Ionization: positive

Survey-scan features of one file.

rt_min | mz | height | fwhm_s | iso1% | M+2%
2.77 | 114.969 | 1.4e1 | 8 | - | -
2.77 | 143.115 | 4.1e0 | 4 | - | -
2.80 | 322.222 | 4.1e0 | 3 | - | -
2.82 | 449.235 | 7.1e0 | 4 | - | -
2.82 | 112.016 | 1.5e1 | 15 | - | -
2.82 | 143.964 | 1.0e1 | 4 | - | -
2.83 | 115.969 | 9.1e0 | 5 | - | -
2.85 | 159.030 | 2.5e1 | 3 | - | -
2.85 | 132.106 | 1.1e1 | 4 | - | -
2.85 | 171.149 | 4.1e0 | 3 | - | -
2.85 | 289.972 | 4.1e0 | 4 | - | -
2.85 | 313.909 | 3.0e0 | 4 | - | -
2.86 | 112.517 | 2.0e0 | 3 | - | -
2.87 | 110.022 | 8.9e0 | 5 | - | -
2.88 | 117.969 | 4.3e0 | 5 | - | -
2.88 | 111.021 | 2.9e1 | 25 | - | -
2.91 | 101.513 | 2.0e0 | 4 | - | -
2.93 | 314.184 | 3.2e1 | 3 | - | -
2.93 | 157.080 | 9.1e0 | 5 | - | -
2.93 | 101.011 | 3.0e0 | 7 | - | -
2.93 | 112.521 | 3.0e0 | 4 | - | -
2.93 | 113.017 | 5.1e0 | 3 | - | -
2.94 | 102.012 | 7.1e0 | 4 | - | -
2.95 | 507.112 | 9.1e0 | 3 | - | -
2.95 | 115.073 | 3.0e0 | 4 | - | -
2.96 | 111.023 | 2.5e1 | 5 | - | -
2.96 | 110.018 | 1.1e1 | 10 | - | -
2.97 | 115.078 | 5.1e0 | 4 | - | -
2.97 | 101.505 | 3.0e0 | 3 | - | -
2.98 | 115.973 | 7.1e0 | 5 | - | -
2.99 | 159.967 | 1.6e1 | 5 | - | -
2.99 | 100.505 | 6.1e0 | 9 | - | -
2.99 | 147.969 | 4.1e0 | 7 | - | -
3.00 | 100.510 | 1.1e1 | 8 | - | -
3.02 | 111.019 | 3.2e1 | 5 | - | -
3.02 | 757.188 | 1.5e1 | 3 | - | -
3.02 | 147.078 | 3.0e0 | 4 | - | -
3.03 | 102.033 | 3.0e0 | 9 | - | -
3.04 | 240.150 | 5.1e0 | 3 | - | -
3.04 | 139.025 | 4.1e0 | 6 | - | -
